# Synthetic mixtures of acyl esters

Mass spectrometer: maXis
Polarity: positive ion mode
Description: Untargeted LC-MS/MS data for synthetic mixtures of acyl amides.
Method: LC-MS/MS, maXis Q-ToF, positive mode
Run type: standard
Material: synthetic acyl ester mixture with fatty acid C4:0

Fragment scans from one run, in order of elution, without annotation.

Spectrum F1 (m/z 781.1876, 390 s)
223.064 = 52; 224.065 = 25; 225.047 = 26; 281.051 = 28; 285.010 = 43; 287.007 = 23; 299.062 = 65; 300.063 = 41; 301.059 = 50; 355.071 = 119; 356.071 = 92; 357.068 = 129; 358.069 = 31; 359.029 = 44; 360.029 = 35; 361.027 = 39; 371.103 = 34; 372.105 = 27; 373.100 = 41; 430.091 = 26; 431.087 = 35; 781.187 = 999

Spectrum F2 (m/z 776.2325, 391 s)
149.044 = 78; 167.056 = 79; 223.064 = 307; 225.043 = 107; 267.000 = 86; 281.052 = 144; 285.009 = 228; 297.083 = 95; 299.062 = 456; 300.063 = 98; 341.019 = 134; 355.070 = 999; 356.071 = 345; 357.069 = 224; 359.028 = 365; 360.028 = 130; 361.027 = 77; 371.102 = 291; 372.104 = 92; 429.090 = 210; 430.089 = 97; 445.121 = 82

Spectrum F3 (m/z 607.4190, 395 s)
225.109 = 43; 307.187 = 57; 310.310 = 36; 321.205 = 82; 328.322 = 58; 335.220 = 49; 339.181 = 31; 349.237 = 47; 353.227 = 30; 363.251 = 35; 377.268 = 49; 381.222 = 35; 393.298 = 53; 395.240 = 39; 405.297 = 114; 406.301 = 36; 437.289 = 46; 451.302 = 66; 519.365 = 255; 520.373 = 65; 605.430 = 183; 607.422 = 999

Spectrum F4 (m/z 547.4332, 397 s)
181.089 = 67; 206.150 = 74; 212.201 = 52; 234.183 = 261; 298.350 = 159; 321.241 = 93; 337.234 = 103; 460.373 = 130; 545.321 = 59; 545.402 = 974; 547.432 = 999

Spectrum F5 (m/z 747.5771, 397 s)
159.118 = 95; 201.164 = 109; 207.135 = 92; 209.148 = 92; 213.163 = 127; 227.141 = 153; 255.237 = 139; 265.252 = 139; 275.204 = 153; 319.243 = 173; 337.253 = 463; 338.257 = 88; 355.263 = 108; 356.268 = 90; 357.279 = 721; 358.285 = 173; 369.280 = 863; 370.285 = 270; 411.325 = 999; 412.330 = 316; 623.500 = 100; 745.624 = 107

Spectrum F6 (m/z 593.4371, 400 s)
195.099 = 30; 295.298 = 30; 299.064 = 41; 325.196 = 29; 363.250 = 35; 367.245 = 45; 377.265 = 26; 391.282 = 60; 392.288 = 52; 395.278 = 42; 405.298 = 44; 419.316 = 34; 433.331 = 109; 434.331 = 44; 437.290 = 59; 437.320 = 44; 502.395 = 52; 505.352 = 60; 506.353 = 28; 590.447 = 229; 591.459 = 699; 593.438 = 999

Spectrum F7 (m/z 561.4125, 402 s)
251.161 = 25; 267.157 = 154; 268.158 = 26; 391.283 = 70; 392.284 = 19; 473.360 = 573; 474.363 = 178; 475.367 = 19; 559.431 = 56; 561.412 = 999

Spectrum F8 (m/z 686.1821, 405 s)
207.032 = 83; 223.064 = 716; 224.064 = 144; 225.044 = 332; 267.000 = 85; 281.052 = 302; 282.052 = 81; 285.011 = 224; 297.084 = 155; 299.062 = 749; 300.063 = 215; 301.059 = 90; 341.019 = 65; 355.070 = 999; 356.071 = 341; 357.068 = 176; 359.029 = 166; 360.028 = 67; 371.101 = 206; 372.102 = 75; 429.089 = 185; 430.089 = 87

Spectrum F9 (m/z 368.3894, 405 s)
147.067 = 6; 149.046 = 8; 186.185 = 11; 237.109 = 8; 256.264 = 63; 257.274 = 8; 266.999 = 27; 268.980 = 15; 281.052 = 18; 283.030 = 9; 284.296 = 6; 285.009 = 62; 299.060 = 26; 312.327 = 180; 313.330 = 44; 355.074 = 8; 366.377 = 6; 368.390 = 999

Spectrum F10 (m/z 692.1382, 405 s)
223.063 = 58; 224.065 = 40; 225.058 = 42; 227.042 = 18; 282.052 = 25; 283.051 = 25; 285.011 = 21; 287.009 = 21; 299.063 = 42; 300.063 = 39; 301.060 = 59; 302.058 = 24; 355.071 = 36; 356.073 = 50; 357.068 = 83; 358.069 = 58; 359.065 = 31; 361.025 = 24; 373.100 = 25; 689.569 = 21; 690.572 = 19; 692.138 = 999

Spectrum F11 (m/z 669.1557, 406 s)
149.045 = 94; 167.055 = 91; 207.034 = 65; 221.084 = 53; 223.064 = 208; 225.043 = 256; 239.096 = 103; 267.000 = 137; 281.051 = 195; 282.052 = 54; 285.010 = 358; 286.012 = 95; 299.062 = 516; 300.062 = 133; 301.061 = 76; 341.020 = 53; 355.071 = 999; 356.071 = 306; 357.067 = 204; 359.030 = 125; 371.105 = 96; 429.089 = 63

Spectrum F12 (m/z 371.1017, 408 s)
149.045 = 126; 167.054 = 121; 225.042 = 46; 250.965 = 51; 265.020 = 72; 266.999 = 495; 268.000 = 112; 268.981 = 243; 269.983 = 82; 281.051 = 173; 282.050 = 53; 283.031 = 134; 285.010 = 999; 286.011 = 270; 287.007 = 202; 299.063 = 390; 300.064 = 95; 303.021 = 67; 326.343 = 52; 355.070 = 89; 368.388 = 54; 369.392 = 51

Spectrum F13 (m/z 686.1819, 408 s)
207.032 = 59; 223.064 = 496; 224.065 = 98; 225.044 = 247; 226.044 = 47; 266.998 = 76; 281.052 = 220; 282.053 = 63; 285.010 = 216; 286.012 = 62; 297.084 = 134; 299.062 = 611; 300.063 = 162; 301.061 = 104; 355.070 = 999; 356.070 = 297; 357.068 = 211; 359.029 = 137; 371.102 = 179; 373.090 = 61; 429.088 = 141; 430.090 = 54

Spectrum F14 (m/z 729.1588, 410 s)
149.046 = 323; 225.044 = 440; 239.097 = 629; 281.054 = 241; 299.063 = 461; 341.019 = 413; 355.072 = 672; 355.265 = 310; 356.070 = 311; 359.029 = 999; 360.029 = 337; 361.028 = 279; 400.984 = 267; 407.316 = 417; 415.036 = 399; 418.995 = 255; 429.089 = 600; 430.091 = 345; 443.262 = 241; 489.055 = 285; 727.529 = 474; 729.162 = 370

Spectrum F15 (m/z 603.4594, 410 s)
195.100 = 38; 211.131 = 32; 293.172 = 91; 323.220 = 977; 324.224 = 177; 325.227 = 33; 339.175 = 35; 377.265 = 72; 381.232 = 49; 381.261 = 97; 391.283 = 101; 395.243 = 56; 395.277 = 66; 405.297 = 102; 409.292 = 64; 419.316 = 107; 423.309 = 35; 433.330 = 49; 437.318 = 51; 515.405 = 61; 519.361 = 63; 603.459 = 999

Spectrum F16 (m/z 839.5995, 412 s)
197.075 = 29; 300.066 = 23; 329.158 = 22; 339.144 = 26; 341.157 = 89; 342.166 = 23; 343.169 = 22; 345.153 = 26; 355.069 = 46; 356.072 = 22; 356.276 = 22; 365.265 = 49; 379.282 = 27; 395.256 = 31; 483.310 = 26; 497.322 = 29; 521.383 = 45; 522.375 = 21; 571.362 = 19; 751.539 = 130; 752.542 = 72; 839.593 = 999

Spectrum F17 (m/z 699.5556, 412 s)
149.044 = 71; 157.125 = 77; 167.069 = 55; 201.164 = 52; 209.080 = 49; 281.174 = 86; 299.068 = 105; 301.064 = 50; 337.260 = 58; 355.071 = 122; 356.068 = 80; 357.070 = 75; 376.288 = 75; 413.266 = 664; 414.272 = 206; 415.036 = 56; 415.265 = 55; 431.272 = 54; 490.064 = 64; 696.524 = 52; 697.410 = 50; 697.537 = 999

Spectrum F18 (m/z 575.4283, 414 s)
251.162 = 24; 281.173 = 217; 282.176 = 31; 323.256 = 15; 391.281 = 53; 392.287 = 13; 487.376 = 411; 488.380 = 132; 489.384 = 15; 573.449 = 67; 575.428 = 999

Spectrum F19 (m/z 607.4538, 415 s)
269.137 = 25; 392.288 = 22; 447.344 = 20; 604.463 = 54; 605.475 = 999; 607.458 = 246

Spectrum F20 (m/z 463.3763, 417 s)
149.101 = 50; 167.055 = 55; 209.011 = 51; 223.063 = 257; 225.042 = 370; 226.047 = 63; 281.051 = 131; 283.044 = 59; 285.011 = 109; 299.062 = 532; 300.063 = 138; 301.057 = 75; 380.379 = 74; 461.357 = 69; 461.396 = 59; 461.454 = 50; 463.377 = 999

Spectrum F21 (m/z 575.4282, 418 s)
151.152 = 107; 181.086 = 104; 181.158 = 106; 253.143 = 394; 254.246 = 107; 279.152 = 98; 283.266 = 102; 285.008 = 234; 293.171 = 98; 299.055 = 139; 309.203 = 162; 321.241 = 293; 351.254 = 108; 355.073 = 168; 428.389 = 999; 429.394 = 499; 487.375 = 280; 488.406 = 809; 489.408 = 209; 573.412 = 197

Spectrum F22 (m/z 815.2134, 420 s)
147.066 = 114; 149.045 = 250; 167.056 = 204; 221.083 = 260; 225.044 = 247; 239.095 = 530; 240.097 = 111; 267.001 = 106; 281.050 = 346; 285.010 = 323; 299.062 = 755; 300.063 = 184; 301.060 = 106; 337.254 = 112; 341.021 = 144; 355.070 = 999; 356.072 = 349; 357.069 = 217; 359.030 = 401; 415.037 = 205; 429.093 = 100; 623.502 = 167

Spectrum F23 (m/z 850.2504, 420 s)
149.046 = 64; 223.065 = 159; 225.041 = 68; 239.096 = 53; 267.001 = 96; 281.054 = 119; 285.011 = 129; 299.064 = 285; 300.064 = 72; 341.017 = 86; 355.071 = 999; 356.071 = 283; 357.069 = 126; 359.029 = 248; 360.030 = 77; 361.023 = 65; 369.277 = 87; 371.102 = 196; 372.102 = 113; 429.091 = 187; 430.091 = 161; 445.123 = 60

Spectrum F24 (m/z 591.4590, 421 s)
147.066 = 28; 149.050 = 47; 197.077 = 30; 205.088 = 43; 225.046 = 35; 276.229 = 33; 285.009 = 38; 299.063 = 101; 313.271 = 49; 344.975 = 32; 355.070 = 35; 359.026 = 48; 379.284 = 183; 380.285 = 47; 393.298 = 205; 394.299 = 59; 503.410 = 142; 504.408 = 41; 521.421 = 43; 589.436 = 369; 589.480 = 999; 591.463 = 807

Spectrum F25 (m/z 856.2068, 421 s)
239.094 = 52; 282.059 = 63; 285.004 = 55; 299.063 = 70; 329.160 = 57; 351.251 = 143; 352.256 = 54; 355.071 = 171; 355.268 = 55; 356.073 = 91; 357.067 = 149; 357.155 = 61; 358.068 = 108; 525.358 = 75; 549.410 = 65; 563.426 = 63; 571.474 = 54; 853.278 = 65; 853.480 = 59; 853.615 = 999; 854.614 = 725; 856.206 = 464

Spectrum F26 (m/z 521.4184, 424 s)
149.046 = 19; 207.035 = 56; 223.064 = 106; 224.067 = 42; 225.045 = 161; 226.044 = 24; 227.042 = 23; 239.163 = 20; 245.224 = 22; 246.230 = 21; 263.236 = 23; 281.051 = 90; 283.049 = 37; 298.346 = 21; 299.062 = 165; 300.061 = 51; 301.061 = 66; 326.964 = 21; 344.977 = 20; 518.374 = 68; 519.349 = 24; 521.419 = 999

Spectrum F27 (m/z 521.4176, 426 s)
147.067 = 191; 149.045 = 326; 167.056 = 357; 223.066 = 81; 225.044 = 156; 239.097 = 95; 251.219 = 78; 281.052 = 363; 282.050 = 115; 283.046 = 128; 299.063 = 999; 300.063 = 304; 301.062 = 176; 321.262 = 104; 326.967 = 116; 344.978 = 281; 345.976 = 87; 346.970 = 81; 359.029 = 120; 360.033 = 74; 518.376 = 89; 519.421 = 91

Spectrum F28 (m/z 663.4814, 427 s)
307.183 = 26; 321.203 = 63; 324.324 = 63; 325.328 = 33; 335.221 = 90; 341.279 = 23; 351.251 = 38; 365.267 = 23; 395.244 = 21; 439.205 = 25; 479.338 = 22; 489.390 = 23; 493.353 = 39; 495.261 = 102; 496.266 = 37; 507.366 = 83; 508.373 = 28; 551.330 = 80; 575.430 = 42; 607.388 = 35; 661.502 = 253; 663.479 = 999

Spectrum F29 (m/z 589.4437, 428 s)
245.225 = 11; 263.237 = 10; 281.172 = 15; 295.188 = 242; 296.193 = 41; 317.245 = 11; 391.283 = 56; 392.285 = 17; 501.392 = 376; 502.395 = 138; 503.400 = 22; 587.464 = 14; 589.444 = 999

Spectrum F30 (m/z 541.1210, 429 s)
149.133 = 118; 153.128 = 618; 154.129 = 53; 157.122 = 72; 163.145 = 66; 171.142 = 77; 177.166 = 223; 185.153 = 118; 195.175 = 188; 219.215 = 73; 227.202 = 132; 233.225 = 158; 237.109 = 55; 237.221 = 499; 251.239 = 101; 269.247 = 211; 283.263 = 53; 541.121 = 999

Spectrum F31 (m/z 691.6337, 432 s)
307.277 = 119; 308.259 = 121; 321.203 = 56; 325.287 = 181; 326.270 = 934; 327.272 = 282; 343.297 = 266; 344.301 = 58; 351.254 = 60; 391.286 = 47; 420.421 = 999; 421.424 = 326; 422.431 = 53; 435.306 = 41; 437.448 = 370; 438.446 = 60; 491.369 = 55; 601.437 = 77; 688.530 = 38; 689.499 = 371; 689.603 = 102; 691.633 = 190

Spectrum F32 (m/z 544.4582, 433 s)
179.072 = 445; 179.100 = 679; 181.083 = 828; 181.159 = 628; 541.115 = 999; 542.116 = 976

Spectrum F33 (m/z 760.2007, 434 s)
223.064 = 520; 224.064 = 108; 225.044 = 210; 267.000 = 77; 281.051 = 228; 285.010 = 220; 297.083 = 127; 299.062 = 624; 300.063 = 150; 301.061 = 71; 341.018 = 83; 355.070 = 999; 356.071 = 319; 357.069 = 194; 359.029 = 215; 360.030 = 61; 371.101 = 345; 372.103 = 115; 373.095 = 75; 429.090 = 187; 430.090 = 98; 431.087 = 53

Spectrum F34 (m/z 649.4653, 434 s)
182.157 = 39; 225.112 = 54; 245.226 = 125; 246.232 = 36; 263.238 = 171; 264.242 = 40; 280.264 = 85; 339.179 = 61; 349.233 = 42; 352.357 = 82; 359.028 = 37; 437.288 = 41; 447.345 = 140; 448.352 = 61; 558.454 = 105; 561.412 = 178; 562.406 = 39; 608.422 = 123; 609.424 = 44; 646.511 = 517; 647.510 = 198; 649.464 = 999

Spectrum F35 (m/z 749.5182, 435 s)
265.254 = 32; 267.154 = 53; 281.135 = 26; 335.217 = 96; 349.237 = 118; 350.241 = 34; 355.068 = 37; 357.281 = 62; 358.283 = 56; 423.273 = 171; 424.277 = 63; 477.313 = 25; 491.340 = 42; 505.347 = 273; 506.360 = 79; 519.368 = 27; 579.388 = 99; 580.384 = 30; 661.464 = 112; 662.472 = 45; 746.532 = 26; 749.517 = 999

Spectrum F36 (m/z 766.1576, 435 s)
223.063 = 194; 224.064 = 130; 225.061 = 118; 283.051 = 64; 285.010 = 86; 287.007 = 78; 299.061 = 143; 300.061 = 134; 301.059 = 171; 302.059 = 92; 355.072 = 195; 356.070 = 225; 357.069 = 333; 358.068 = 121; 359.065 = 72; 360.029 = 65; 361.026 = 82; 371.103 = 86; 372.101 = 82; 373.100 = 103; 374.096 = 64; 766.155 = 999

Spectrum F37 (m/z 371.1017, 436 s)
149.046 = 63; 167.057 = 82; 267.000 = 525; 267.999 = 84; 268.981 = 183; 269.980 = 33; 270.977 = 28; 281.051 = 125; 283.032 = 102; 284.031 = 28; 285.010 = 999; 286.011 = 225; 287.008 = 93; 299.062 = 302; 300.064 = 83; 301.057 = 45; 303.021 = 77; 339.039 = 27; 355.070 = 198; 356.070 = 40; 368.389 = 245; 369.391 = 158

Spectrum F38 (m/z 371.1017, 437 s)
149.044 = 95; 167.054 = 66; 225.043 = 53; 250.969 = 48; 267.000 = 539; 267.999 = 76; 268.980 = 279; 269.981 = 87; 270.975 = 73; 281.052 = 144; 283.032 = 103; 285.010 = 999; 286.011 = 312; 287.005 = 105; 299.063 = 349; 300.063 = 87; 301.061 = 63; 303.020 = 121; 355.072 = 181; 356.070 = 63; 368.390 = 100; 369.301 = 54

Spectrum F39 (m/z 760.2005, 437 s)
223.064 = 479; 224.064 = 99; 225.045 = 178; 267.000 = 84; 281.051 = 155; 285.010 = 218; 286.012 = 66; 297.083 = 97; 299.061 = 413; 300.063 = 128; 301.059 = 68; 355.071 = 999; 356.071 = 329; 357.069 = 181; 358.070 = 46; 359.030 = 127; 360.030 = 47; 371.101 = 306; 372.100 = 111; 373.097 = 98; 429.088 = 118; 430.090 = 56

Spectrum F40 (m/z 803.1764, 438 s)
147.065 = 192; 149.045 = 344; 167.056 = 407; 221.085 = 357; 225.043 = 366; 239.095 = 545; 281.052 = 388; 299.062 = 999; 300.064 = 301; 341.020 = 206; 355.071 = 630; 356.073 = 188; 359.028 = 616; 360.030 = 221; 415.037 = 533; 416.038 = 210; 417.036 = 180; 429.087 = 398; 475.004 = 198; 503.108 = 303; 504.108 = 195; 803.177 = 682

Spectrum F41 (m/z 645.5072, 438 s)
149.134 = 51; 181.160 = 38; 199.166 = 53; 205.198 = 35; 213.163 = 48; 225.113 = 37; 307.185 = 33; 323.273 = 189; 341.285 = 150; 342.286 = 33; 365.266 = 481; 366.268 = 65; 395.278 = 45; 451.345 = 37; 475.379 = 32; 479.367 = 40; 521.384 = 45; 642.536 = 40; 643.390 = 34; 643.501 = 36; 643.552 = 53; 645.506 = 999

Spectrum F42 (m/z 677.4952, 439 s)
307.190 = 26; 308.193 = 16; 323.270 = 19; 335.221 = 47; 336.225 = 16; 341.281 = 26; 349.236 = 71; 351.252 = 68; 365.270 = 16; 381.265 = 23; 419.313 = 21; 479.329 = 19; 493.345 = 27; 503.404 = 16; 507.364 = 69; 521.385 = 37; 535.390 = 18; 589.449 = 65; 590.446 = 26; 591.447 = 14; 675.516 = 174; 677.496 = 999

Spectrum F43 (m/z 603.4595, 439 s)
149.134 = 12; 163.148 = 13; 189.164 = 13; 245.225 = 42; 263.237 = 22; 267.156 = 31; 281.172 = 278; 282.172 = 32; 295.188 = 147; 296.190 = 33; 309.204 = 86; 310.207 = 16; 345.273 = 15; 351.250 = 53; 391.282 = 51; 501.394 = 13; 502.400 = 13; 515.406 = 183; 516.413 = 60; 517.411 = 16; 601.469 = 26; 603.461 = 999

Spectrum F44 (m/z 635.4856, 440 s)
310.310 = 49; 328.322 = 86; 329.328 = 17; 349.241 = 17; 363.253 = 21; 367.245 = 27; 405.296 = 42; 409.291 = 33; 419.314 = 34; 420.318 = 17; 423.307 = 25; 433.331 = 40; 437.321 = 27; 447.345 = 36; 451.338 = 24; 461.361 = 41; 545.453 = 236; 546.454 = 90; 547.397 = 21; 551.411 = 17; 633.507 = 756; 635.486 = 999

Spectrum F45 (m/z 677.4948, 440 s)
171.137 = 66; 321.208 = 21; 323.264 = 22; 335.215 = 89; 336.255 = 26; 341.282 = 67; 342.282 = 30; 349.232 = 70; 351.248 = 50; 377.258 = 20; 409.252 = 26; 447.340 = 20; 493.368 = 29; 507.372 = 40; 521.390 = 65; 589.489 = 21; 590.445 = 26; 674.511 = 27; 675.425 = 20; 675.519 = 154; 677.495 = 999

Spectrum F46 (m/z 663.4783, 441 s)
149.046 = 33; 221.083 = 48; 239.094 = 55; 281.052 = 24; 285.009 = 36; 299.063 = 89; 349.236 = 26; 355.067 = 59; 359.025 = 46; 367.250 = 29; 383.243 = 83; 397.255 = 59; 415.035 = 24; 419.002 = 26; 433.328 = 55; 437.300 = 26; 533.371 = 32; 575.420 = 68; 576.430 = 34; 579.458 = 59; 661.502 = 128; 663.477 = 999

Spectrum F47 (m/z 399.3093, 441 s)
284.297 = 54; 285.300 = 23; 340.361 = 161; 341.363 = 126; 396.420 = 881; 397.298 = 31; 397.423 = 637; 399.310 = 999

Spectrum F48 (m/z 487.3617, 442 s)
156.078 = 15; 247.241 = 24; 347.297 = 20; 410.432 = 33; 411.446 = 27; 414.418 = 16; 487.361 = 999

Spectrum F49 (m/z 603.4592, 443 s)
149.134 = 64; 237.221 = 41; 281.171 = 179; 282.176 = 38; 309.204 = 583; 310.206 = 98; 515.404 = 472; 516.413 = 68; 600.561 = 44; 601.479 = 61; 603.459 = 999

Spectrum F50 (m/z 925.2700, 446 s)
223.064 = 215; 225.042 = 66; 266.998 = 61; 281.053 = 114; 285.012 = 113; 299.062 = 359; 300.065 = 91; 341.018 = 98; 355.071 = 999; 356.071 = 362; 357.068 = 218; 359.029 = 315; 360.030 = 110; 361.026 = 60; 371.102 = 393; 372.103 = 132; 373.098 = 94; 429.090 = 370; 430.091 = 141; 431.087 = 105; 445.120 = 121; 446.124 = 66

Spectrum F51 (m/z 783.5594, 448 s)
299.061 = 7; 355.069 = 7; 489.055 = 8; 781.611 = 17; 783.559 = 999

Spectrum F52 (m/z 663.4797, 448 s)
225.108 = 39; 307.187 = 41; 321.201 = 62; 339.175 = 29; 347.293 = 26; 359.031 = 19; 381.226 = 30; 395.245 = 54; 395.283 = 32; 409.294 = 21; 433.333 = 19; 437.286 = 26; 461.359 = 152; 465.355 = 19; 479.336 = 20; 507.364 = 50; 575.431 = 118; 576.431 = 57; 605.477 = 30; 660.532 = 45; 661.506 = 109; 663.477 = 999

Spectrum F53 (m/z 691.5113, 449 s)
171.143 = 24; 267.156 = 27; 309.202 = 23; 323.221 = 24; 349.249 = 19; 391.284 = 30; 393.303 = 19; 395.238 = 17; 433.331 = 47; 437.291 = 53; 438.294 = 26; 447.341 = 26; 479.337 = 57; 480.342 = 22; 493.355 = 42; 507.364 = 36; 521.376 = 33; 535.394 = 21; 603.459 = 125; 604.465 = 58; 689.531 = 121; 691.512 = 999

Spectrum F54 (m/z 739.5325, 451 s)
736.540 = 10; 737.501 = 8; 739.533 = 999

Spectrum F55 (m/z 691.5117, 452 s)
321.206 = 17; 335.216 = 19; 349.236 = 67; 350.236 = 17; 351.250 = 38; 363.252 = 70; 364.253 = 29; 365.263 = 76; 369.283 = 24; 395.273 = 28; 423.272 = 20; 447.345 = 21; 493.353 = 22; 507.363 = 32; 521.382 = 41; 535.395 = 45; 536.399 = 23; 549.411 = 24; 603.469 = 23; 604.468 = 18; 689.533 = 138; 691.511 = 999

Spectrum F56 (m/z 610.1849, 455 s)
147.066 = 90; 149.045 = 163; 167.056 = 131; 221.085 = 226; 239.095 = 358; 240.095 = 70; 266.999 = 151; 281.052 = 148; 285.010 = 367; 286.010 = 95; 287.008 = 53; 299.062 = 363; 300.063 = 88; 301.061 = 50; 344.977 = 59; 355.070 = 999; 356.071 = 338; 357.069 = 218; 400.985 = 102; 401.986 = 47; 415.037 = 104; 418.996 = 127

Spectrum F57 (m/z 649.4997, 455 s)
239.097 = 51; 285.009 = 37; 299.061 = 64; 310.312 = 36; 328.323 = 80; 342.337 = 51; 355.071 = 177; 356.071 = 34; 363.253 = 49; 365.268 = 70; 366.269 = 31; 381.261 = 55; 437.327 = 33; 447.346 = 32; 461.358 = 29; 465.359 = 33; 479.375 = 34; 559.469 = 152; 560.478 = 78; 646.519 = 72; 647.522 = 506; 649.503 = 999

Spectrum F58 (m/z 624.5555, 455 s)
219.211 = 68; 237.223 = 103; 247.245 = 51; 255.231 = 86; 265.254 = 133; 266.259 = 26; 282.280 = 77; 283.283 = 25; 415.976 = 23; 455.986 = 26; 476.000 = 27; 477.990 = 55; 501.465 = 54; 502.468 = 32; 519.479 = 66; 540.004 = 98; 541.010 = 24; 558.015 = 68; 621.473 = 56; 622.028 = 999; 622.470 = 33; 623.034 = 215

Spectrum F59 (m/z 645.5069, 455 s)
211.130 = 75; 239.127 = 58; 269.249 = 62; 363.248 = 103; 365.265 = 665; 366.269 = 230; 367.242 = 73; 377.269 = 84; 381.257 = 223; 391.287 = 149; 419.317 = 60; 433.328 = 57; 437.325 = 70; 447.338 = 75; 461.361 = 252; 465.352 = 68; 559.474 = 397; 560.475 = 131; 642.540 = 563; 643.540 = 364; 645.509 = 999

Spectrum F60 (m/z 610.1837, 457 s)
147.065 = 124; 149.045 = 202; 167.055 = 167; 221.085 = 233; 239.095 = 385; 240.097 = 92; 266.999 = 133; 281.052 = 190; 285.010 = 381; 286.010 = 105; 287.009 = 62; 299.062 = 434; 300.063 = 125; 301.060 = 69; 344.976 = 75; 355.071 = 999; 356.071 = 325; 357.069 = 155; 400.986 = 118; 415.036 = 110; 418.995 = 149; 419.995 = 74
